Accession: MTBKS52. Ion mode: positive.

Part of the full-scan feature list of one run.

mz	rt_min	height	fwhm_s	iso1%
155.004	4.20	3.1e1	10	-
597.158	4.21	2.0e1	5	-
186.961	4.21	1.9e1	6	-
613.140	4.21	7.1e0	6	-
130.968	4.22	4.0e1	4	-
757.224	4.22	1.9e1	5	-
114.972	4.22	1.1e1	5	-
100.508	4.22	8.8e0	5	-
128.953	4.23	3.2e1	8	-
158.009	4.23	1.7e1	4	-
111.521	4.23	9.9e0	4	-
112.961	4.23	8.1e0	7	-
168.071	4.25	1.6e1	3	-
593.169	4.25	9.1e0	3	-
325.044	4.28	3.3e1	5	-
529.056	4.28	3.2e1	3	-
595.545	4.28	1.7e1	3	-
600.869	4.28	1.3e1	4	-
1837.399	4.29	2.3e1	3	-
593.150	4.30	1.5e1	9	-
694.060	4.30	9.1e0	4	-
155.006	4.31	2.4e1	3	-
186.960	4.31	2.3e1	9	-
787.224	4.31	1.3e1	3	-
145.934	4.31	1.1e1	3	-
114.976	4.31	9.6e0	4	-
111.019	4.33	2.6e1	8	-
115.967	4.33	9.1e0	7	-
117.933	4.33	6.1e0	3	-
338.089	4.33	6.1e0	3	-
111.022	4.36	2.8e1	10	-
579.163	4.36	8.1e0	2	-
427.035	4.37	1.8e1	2	-
611.171	4.37	1.7e1	5	-
105.036	4.38	3.1e1	3	-
755.183	4.38	2.7e1	5	-
355.111	4.38	1.6e1	3	-
130.970	4.39	3.5e1	5	-
664.086	4.39	3.0e1	2	-
147.045	4.39	2.4e1	3	-
449.105	4.39	9.1e0	3	-
840.130	4.41	2.6e1	4	-
114.080	4.41	6.1e0	5	-
1411.395	4.41	4.1e1	3	-
630.193	4.41	3.0e1	3	-
652.128	4.41	2.0e1	3	-
465.130	4.41	1.0e1	5	-
647.155	4.42	4.7e1	4	-
340.055	4.42	2.6e1	4	-
158.007	4.46	2.0e1	4	-
110.022	4.46	1.3e1	6	-
115.969	4.46	9.1e0	8	-
139.963	4.46	8.1e0	6	-
737.079	4.47	1.9e1	5	-
186.960	4.48	2.3e1	5	-
102.091	4.48	2.3e1	4	-
102.022	4.48	1.2e1	3	-
142.969	4.48	1.0e1	5	-
611.169	4.50	1.7e1	3	-
716.134	4.52	1.2e1	4	-
596.174	4.52	4.2e1	4	-
332.223	4.52	3.5e1	4	-
155.004	4.52	3.4e1	17	-
653.145	4.52	3.2e1	4	42
182.982	4.52	1.6e1	9	-
186.964	4.53	2.6e1	5	-
579.172	4.53	2.2e1	3	-
593.148	4.53	1.5e1	5	-
757.218	4.56	4.8e1	5	-
112.959	4.56	7.5e0	6	-
480.229	4.57	1.1e1	3	-
611.182	4.58	1.2e1	6	-
115.965	4.58	8.1e0	4	-
110.020	4.59	1.8e1	10	-
565.141	4.59	9.1e0	5	-
137.966	4.60	6.1e0	4	-
481.245	4.62	1.6e1	3	-
193.085	4.64	1.4e1	3	-
145.933	4.64	8.6e0	5	-
538.233	4.65	4.7e1	4	-
111.020	4.65	3.2e1	18	-
543.188	4.65	2.2e1	3	-
137.062	4.65	1.6e1	4	-
609.190	4.66	2.1e1	4	-
112.018	4.66	1.3e1	3	-
130.969	4.67	3.8e1	15	-
788.205	4.67	3.6e1	3	-
100.509	4.68	1.4e1	5	-
154.969	4.70	7.1e0	4	-
595.165	4.72	3.0e1	3	-
130.967	4.73	3.5e1	4	-
111.984	4.73	9.1e0	4	-
110.018	4.74	1.5e1	14	-
625.165	4.74	1.4e1	7	-
128.954	4.75	3.8e1	10	-
155.007	4.75	2.7e1	4	-
112.960	4.77	1.2e1	3	-
115.967	4.77	9.4e0	7	-
757.186	4.77	5.1e0	5	-
102.511	4.78	5.1e0	4	-
155.004	4.79	2.9e1	4	-
112.018	4.79	1.4e1	5	-
186.960	4.80	3.5e1	4	-
114.975	4.80	1.2e1	4	-
158.004	4.81	2.2e1	24	-
758.703	4.81	8.1e0	3	-
130.970	4.82	3.0e1	6	-
758.358	4.83	1.4e1	4	-
102.012	4.83	8.1e0	5	-
854.150	4.84	4.3e1	4	-
856.159	4.85	2.5e1	4	-
1655.428	4.85	1.7e1	2	-
145.932	4.85	1.0e1	4	-
102.093	4.85	2.1e1	20	-
795.125	4.86	3.5e1	4	-
809.163	4.86	2.7e1	6	-
783.173	4.86	2.6e1	3	-
829.133	4.86	8.1e0	2	-
115.963	4.86	8.1e0	3	-
1598.328	4.86	6.1e0	3	-
648.081	4.87	3.4e1	2	-
790.687	4.87	8.1e0	2	-
650.068	4.87	8.1e0	6	-
413.068	4.88	3.8e1	5	-
797.666	4.88	3.4e1	4	-
1594.347	4.88	2.8e1	3	134
870.115	4.88	2.1e1	4	-
339.094	4.88	7.5e0	4	-
649.082	4.89	2.9e1	5	-
415.071	4.89	9.1e0	2	-
385.127	4.90	3.7e1	4	-
112.018	4.91	2.0e1	26	-
463.133	4.91	1.6e1	4	-
155.005	4.93	2.7e1	4	-
169.977	4.93	1.0e1	6	-
186.961	4.94	2.6e1	5	-
581.156	4.96	1.1e1	5	-
140.958	4.96	5.6e0	6	-
142.963	4.96	8.1e0	4	-
115.965	4.99	1.5e1	7	-
182.984	5.01	1.8e1	5	-
128.957	5.02	3.3e1	10	-
111.517	5.02	6.1e0	6	-
100.510	5.03	1.2e1	12	-
186.963	5.04	2.7e1	8	-
102.090	5.04	1.9e1	10	-
130.969	5.05	4.3e1	16	-
595.184	5.05	2.3e1	4	-
201.014	5.06	1.8e1	5	-
171.150	5.06	8.1e0	5	-
140.951	5.07	5.1e0	4	-
114.082	5.07	6.1e0	4	-
127.043	5.10	1.3e1	5	-
163.060	5.10	9.2e0	5	-
114.975	5.11	1.4e1	9	-
177.058	5.11	1.2e1	3	-
107.071	5.12	5.1e0	5	-
595.174	5.12	4.2e1	5	-
111.981	5.12	9.2e0	4	-
569.188	5.13	1.5e1	2	-
112.964	5.13	1.0e1	5	-
802.235	5.14	4.8e1	3	-
128.954	5.14	4.0e1	17	-
787.213	5.14	2.2e1	4	-
358.272	5.14	1.1e1	5	-
186.958	5.15	2.3e1	2	-
111.020	5.17	4.7e1	41	-
158.007	5.17	2.2e1	5	-
142.967	5.17	1.4e1	5	-
155.003	5.18	2.9e1	2	-
114.079	5.18	6.1e0	2	-
130.969	5.18	4.2e1	17	-
130.016	5.18	1.0e1	3	-
100.509	5.19	1.8e1	4	-
477.287	5.19	1.0e1	5	-
110.020	5.20	1.4e1	18	-
102.012	5.20	8.7e0	3	-
158.003	5.21	2.2e1	5	-
112.959	5.23	9.1e0	3	-
105.035	5.23	2.1e1	4	-
263.974	5.23	1.9e1	4	-
117.944	5.25	7.6e0	4	-
861.210	5.26	2.1e1	3	-
115.968	5.26	1.8e1	20	-
149.027	5.26	1.4e1	3	-
163.043	5.27	1.2e1	4	-
115.964	5.27	1.1e1	5	-
111.521	5.27	8.0e0	2	-
102.015	5.28	1.2e1	8	-
590.084	5.29	2.9e1	4	-
522.270	5.29	1.3e1	4	-
525.133	5.29	3.4e1	3	-
633.089	5.29	3.3e1	4	-
354.098	5.29	2.4e1	4	-
182.983	5.29	1.9e1	5	-
155.004	5.30	3.3e1	8	-
587.074	5.30	1.0e1	3	-
428.041	5.30	7.1e0	4	-
102.094	5.31	2.4e1	27	-
111.985	5.31	1.8e1	5	-
143.964	5.31	1.0e1	4	-
171.996	5.34	9.1e0	7	-
133.103	5.35	1.8e1	3	-
156.962	5.37	6.1e0	6	-
142.969	5.39	8.1e0	3	-
835.269	5.40	1.6e1	4	-
145.933	5.40	1.2e1	5	-
130.967	5.40	3.9e1	4	-
182.984	5.41	2.3e1	7	-
102.091	5.41	2.2e1	5	-
115.964	5.41	1.4e1	11	-
130.014	5.42	8.1e0	6	-
149.031	5.42	5.1e0	4	-
102.015	5.45	1.3e1	13	-
659.201	5.46	4.3e1	4	-
100.510	5.46	1.5e1	9	-
110.018	5.47	1.4e1	7	-
155.001	5.49	3.1e1	3	-
185.990	5.50	1.6e1	5	-
110.022	5.51	1.8e1	7	-
746.203	5.51	2.6e1	3	-
754.258	5.52	4.8e1	2	-
102.095	5.52	2.2e1	9	-
130.007	5.52	9.1e0	3	-
171.990	5.52	8.8e0	4	-
447.234	5.53	1.6e1	3	-
201.011	5.54	1.8e1	4	-
747.232	5.54	5.1e0	5	-
138.986	5.55	7.1e0	6	-
117.973	5.55	6.1e0	3	-
100.510	5.56	1.9e1	32	-
557.177	5.56	1.0e1	4	-
182.987	5.56	2.2e1	6	-
715.190	5.56	2.1e1	3	-
145.934	5.56	9.2e0	12	-
158.008	5.57	1.9e1	3	-
159.965	5.57	8.1e0	6	-
186.960	5.58	3.2e1	12	-
433.257	5.58	2.0e1	3	-
115.969	5.60	1.8e1	3	-
169.983	5.60	1.1e1	5	-
130.970	5.61	4.8e1	30	-
155.004	5.61	3.1e1	3	-
110.019	5.61	2.3e1	11	-
102.093	5.62	1.9e1	5	-
111.985	5.64	1.9e1	8	-
719.217	5.65	4.1e1	4	-
112.963	5.65	1.4e1	3	-
185.986	5.66	2.2e1	7	-
720.243	5.66	1.9e1	5	-
182.991	5.67	2.0e1	4	-
141.001	5.67	6.1e0	4	-
568.170	5.68	1.7e1	3	-
117.963	5.68	8.1e0	5	-
115.967	5.69	1.2e1	5	-
130.019	5.70	6.1e0	3	-
114.972	5.72	1.1e1	4	-
579.140	5.72	2.5e1	2	-
112.016	5.73	2.7e1	5	-
186.963	5.75	2.8e1	4	-
201.010	5.75	2.4e1	9	-
145.937	5.76	1.1e1	3	-
143.043	5.76	6.1e0	5	-
155.005	5.78	3.4e1	7	-
112.020	5.78	2.4e1	6	-
331.088	5.78	2.4e1	4	-
156.966	5.81	7.1e0	3	-
184.972	5.82	6.1e0	4	-
158.008	5.83	2.0e1	17	-
115.965	5.83	1.2e1	11	-
303.881	5.83	6.1e0	4	-
143.962	5.84	1.4e1	4	-
236.170	5.84	1.0e1	5	-
139.967	5.85	7.1e0	5	-
102.033	5.87	7.4e0	5	-
111.520	5.88	7.1e0	5	-
186.959	5.89	3.1e1	7	-
139.043	5.89	2.4e1	4	-
169.983	5.89	1.2e1	5	-
176.982	5.89	6.9e0	3	-
237.961	5.90	3.5e1	4	-
112.019	5.91	2.3e1	6	-
117.937	5.91	5.1e0	5	-
1137.138	5.94	2.5e1	3	-
201.013	5.94	2.4e1	18	-
128.955	5.96	4.0e1	15	-
110.020	5.97	2.4e1	21	-
111.984	5.97	1.9e1	3	-
745.182	5.97	6.1e0	3	-
303.889	5.98	6.1e0	5	-
182.988	5.99	1.9e1	5	-
102.091	5.99	1.9e1	6	-
1470.904	5.99	5.1e0	4	-
114.974	6.00	1.4e1	7	-
182.985	6.01	2.0e1	4	-
169.984	6.01	8.3e0	4	-
186.964	6.02	3.3e1	5	-
112.021	6.02	2.5e1	7	-
137.991	6.02	6.0e0	5	-
111.987	6.03	1.0e1	3	-
130.014	6.04	8.3e0	3	-
158.004	6.05	2.1e1	29	-
469.117	6.05	1.5e1	3	-
165.984	6.05	6.1e0	6	-
699.210	6.05	3.8e1	4	-
145.933	6.05	7.4e0	3	-
117.964	6.05	6.3e0	4	-
128.952	6.06	4.2e1	11	-
139.966	6.06	1.1e1	3	-
102.092	6.08	2.6e1	10	-
100.509	6.08	1.9e1	11	-
113.013	6.08	7.1e0	4	-
115.972	6.09	1.3e1	5	-
186.962	6.10	3.0e1	3	-
761.206	6.10	7.1e0	5	-
154.999	6.11	3.5e1	6	-
982.949	6.11	5.1e0	6	-
184.989	6.12	5.1e0	4	-
629.139	6.13	1.7e1	4	-
241.891	6.13	1.2e1	4	-
689.218	6.14	4.8e1	4	-
102.018	6.14	1.0e1	8	-
690.211	6.15	2.8e1	2	-
158.012	6.15	1.5e1	8	-
142.963	6.15	1.0e1	3	-
112.519	6.15	5.9e0	10	-
155.005	6.16	3.3e1	16	-
111.520	6.16	1.0e1	5	-
130.969	6.17	4.2e1	10	-
185.987	6.17	1.5e1	11	-
100.513	6.17	1.2e1	8	-
117.936	6.18	5.1e0	3	-
149.955	6.19	7.1e0	5	-
102.016	6.20	7.1e0	4	-
100.012	6.20	5.1e0	6	-
303.903	6.24	9.6e0	5	-
128.957	6.26	3.9e1	4	-
128.955	6.27	4.7e1	21	-
137.967	6.27	5.1e0	3	-
201.015	6.27	2.3e1	4	-
689.193	6.27	1.8e1	5	-
143.959	6.27	1.2e1	8	-
145.932	6.27	9.1e0	5	-
113.017	6.27	7.1e0	7	-
112.020	6.28	3.1e1	20	-
689.218	6.28	2.1e1	5	62
111.523	6.28	8.1e0	4	-
141.007	6.28	5.1e0	4	-
112.016	6.29	2.5e1	16	-
114.978	6.29	8.5e0	4	-
111.987	6.30	1.5e1	11	-
303.893	6.30	6.1e0	4	-
201.010	6.31	2.3e1	13	-
138.986	6.31	5.2e0	3	-
161.137	6.33	1.5e1	3	-
185.989	6.33	2.1e1	6	-
130.007	6.35	8.1e0	6	-
159.975	6.36	1.2e1	6	-
478.155	6.36	8.1e0	4	-
241.892	6.37	1.3e1	3	-
149.955	6.37	5.7e0	4	-
100.010	6.38	7.9e0	9	-
797.292	6.39	2.3e1	4	-
100.509	6.39	1.7e1	11	-
779.236	6.39	1.0e1	4	-
763.245	6.40	4.1e1	4	-
873.184	6.40	2.5e1	4	-
177.058	6.40	1.6e1	5	-
113.020	6.40	6.1e0	4	-
778.237	6.41	8.5e0	5	-
258.895	6.41	8.1e0	7	-
130.970	6.42	4.6e1	11	-
600.340	6.43	5.1e0	3	-
140.999	6.44	7.1e0	3	-
159.971	6.46	1.2e1	12	-
143.958	6.46	1.1e1	5	-
419.107	6.49	2.2e1	5	-
115.968	6.49	1.4e1	7	-
110.518	6.49	5.1e0	6	-
186.963	6.50	3.9e1	16	-
112.017	6.52	2.5e1	14	-
100.508	6.52	1.8e1	6	-
158.005	6.53	2.2e1	9	-
117.942	6.55	9.1e0	6	-
149.956	6.55	8.1e0	4	-
142.962	6.55	6.7e0	4	-
102.092	6.56	2.3e1	8	-
114.974	6.57	1.2e1	8	-
201.013	6.59	2.0e1	4	-
155.000	6.60	4.1e1	17	-
171.996	6.60	1.0e1	5	-
258.883	6.61	1.1e1	5	-
102.017	6.61	9.1e0	5	-
112.522	6.61	8.1e0	4	-
111.517	6.61	6.1e0	3	-
315.233	6.62	1.6e1	2	-
111.983	6.64	1.6e1	4	-
156.968	6.64	5.9e0	3	-
241.894	6.65	1.2e1	4	-
113.019	6.66	9.1e0	2	-
